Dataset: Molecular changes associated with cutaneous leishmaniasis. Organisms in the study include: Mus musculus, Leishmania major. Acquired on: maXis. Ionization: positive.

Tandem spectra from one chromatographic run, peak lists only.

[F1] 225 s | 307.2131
77.042 8 / 82.047 7 / 137.012 14 / 139.024 13 / 155.022 36 / 157.000 8 /
171.017 100 / 172.011 8 / 240.911 7 / 307.215 11

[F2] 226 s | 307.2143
75.031 12 / 93.045 9 / 139.025 13 / 155.022 100 / 158.008 10 / 169.077 10 /
171.016 69 / 272.889 12 / 305.165 24 / 307.214 15

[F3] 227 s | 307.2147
124.087 14 / 134.027 14 / 137.014 14 / 155.019 27 / 156.022 16 / 157.001 35 /
171.015 100 / 173.017 17 / 175.031 16 / 274.905 17

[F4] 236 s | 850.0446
81.072 10 / 119.090 8 / 175.988 8 / 184.075 28 / 245.938 19 / 247.944 10 /
254.973 13 / 329.984 8 / 808.000 100 / 808.991 19

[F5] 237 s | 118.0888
76.936 87 / 94.946 28 / 104.945 11 / 111.961 9 / 112.956 7 / 118.090 100

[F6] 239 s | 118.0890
75.950 6 / 76.937 20 / 77.936 7 / 92.954 7 / 93.943 9 / 93.960 9 /
94.946 70 / 111.960 13 / 112.954 10 / 118.088 100

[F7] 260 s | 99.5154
76.935 32 / 85.003 64 / 89.956 88 / 93.957 17 / 97.013 100

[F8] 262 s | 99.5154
87.508 34 / 88.026 31 / 90.947 16 / 97.013 100 / 97.506 14

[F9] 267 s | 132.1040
82.929 15 / 92.951 15 / 97.012 14 / 97.950 17 / 98.009 17 / 106.016 44 /
116.974 16 / 121.969 100 / 122.023 18 / 125.948 16

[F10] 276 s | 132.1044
74.939 12 / 86.099 48 / 92.950 10 / 95.053 13 / 97.013 33 / 98.952 12 /
108.937 10 / 115.967 16 / 121.970 100 / 125.952 9

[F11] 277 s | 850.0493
86.099 16 / 125.006 24 / 133.065 11 / 184.075 100 / 185.080 16 / 245.937 18 /
299.928 22 / 319.924 11 / 675.977 20 / 807.992 78

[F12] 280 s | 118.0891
76.937 30 / 94.948 24 / 105.930 8 / 110.957 13 / 112.956 47 / 118.088 100

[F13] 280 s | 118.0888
76.934 30 / 86.098 6 / 92.955 7 / 94.945 34 / 106.018 8 / 106.051 10 /
107.945 8 / 111.952 7 / 112.958 13 / 118.088 100

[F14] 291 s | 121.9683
80.933 13 / 81.073 9 / 96.047 7 / 98.952 24 / 108.951 7 / 121.969 100

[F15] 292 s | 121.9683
79.059 9 / 79.983 7 / 80.943 34 / 83.066 9 / 98.010 18 / 98.952 42 /
103.958 7 / 114.954 5 / 116.957 9 / 121.968 100

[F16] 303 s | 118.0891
75.938 15 / 76.936 100 / 93.957 29 / 94.947 84 / 95.958 15 / 108.955 13 /
111.962 16 / 112.955 18 / 118.089 85

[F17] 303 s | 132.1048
74.941 14 / 80.943 18 / 86.092 10 / 88.008 23 / 97.018 16 / 106.021 20 /
107.014 16 / 108.951 9 / 121.969 100 / 123.968 10

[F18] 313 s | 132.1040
80.940 8 / 86.100 8 / 89.008 8 / 97.014 17 / 98.010 11 / 103.955 5 /
104.958 6 / 106.018 5 / 115.969 13 / 121.969 100

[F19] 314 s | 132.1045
85.054 5 / 86.102 7 / 97.010 4 / 98.953 12 / 100.959 6 / 105.047 9 /
106.017 6 / 107.022 5 / 115.965 7 / 121.968 100

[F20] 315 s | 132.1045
80.943 7 / 85.051 7 / 86.093 15 / 98.953 15 / 106.017 15 / 115.969 12 /
116.977 7 / 121.969 100 / 123.964 6 / 125.961 7

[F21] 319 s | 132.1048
97.012 69 / 98.953 11 / 106.017 13 / 107.016 9 / 112.027 10 / 115.962 13 /
116.977 9 / 118.970 13 / 121.968 100 / 123.967 9

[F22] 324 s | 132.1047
86.100 23 / 90.939 4 / 95.053 8 / 97.012 5 / 98.956 11 / 102.960 7 /
106.013 7 / 106.054 4 / 121.969 100 / 123.965 5

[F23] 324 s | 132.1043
86.099 6 / 87.107 10 / 97.014 17 / 106.017 36 / 107.952 6 / 115.962 7 /
116.020 11 / 121.968 100

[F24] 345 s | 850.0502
81.074 13 / 86.099 24 / 184.075 51 / 245.935 12 / 317.940 10 / 583.981 13 /
661.616 12 / 675.982 19 / 808.008 100 / 850.039 27

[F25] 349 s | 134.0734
79.057 23 / 100.949 14 / 105.048 10 / 107.064 9 / 110.971 7 / 116.022 15 /
123.967 100 / 134.073 46

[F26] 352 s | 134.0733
74.939 14 / 77.044 12 / 79.058 12 / 90.938 13 / 92.949 10 / 95.052 10 /
105.049 18 / 114.947 9 / 123.966 100 / 134.074 60

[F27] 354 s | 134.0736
80.054 7 / 96.046 20 / 106.067 9 / 123.966 64 / 128.984 5 / 134.074 100

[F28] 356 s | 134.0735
74.941 15 / 79.056 67 / 80.996 14 / 92.951 14 / 95.049 35 / 100.949 13 /
106.068 31 / 121.969 23 / 123.966 100 / 134.071 63

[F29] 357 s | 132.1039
86.099 13 / 97.014 15 / 106.018 16 / 107.953 4 / 112.021 5 / 121.969 100

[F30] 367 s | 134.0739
79.057 26 / 95.050 20 / 106.068 9 / 110.948 5 / 123.966 100 / 134.073 69
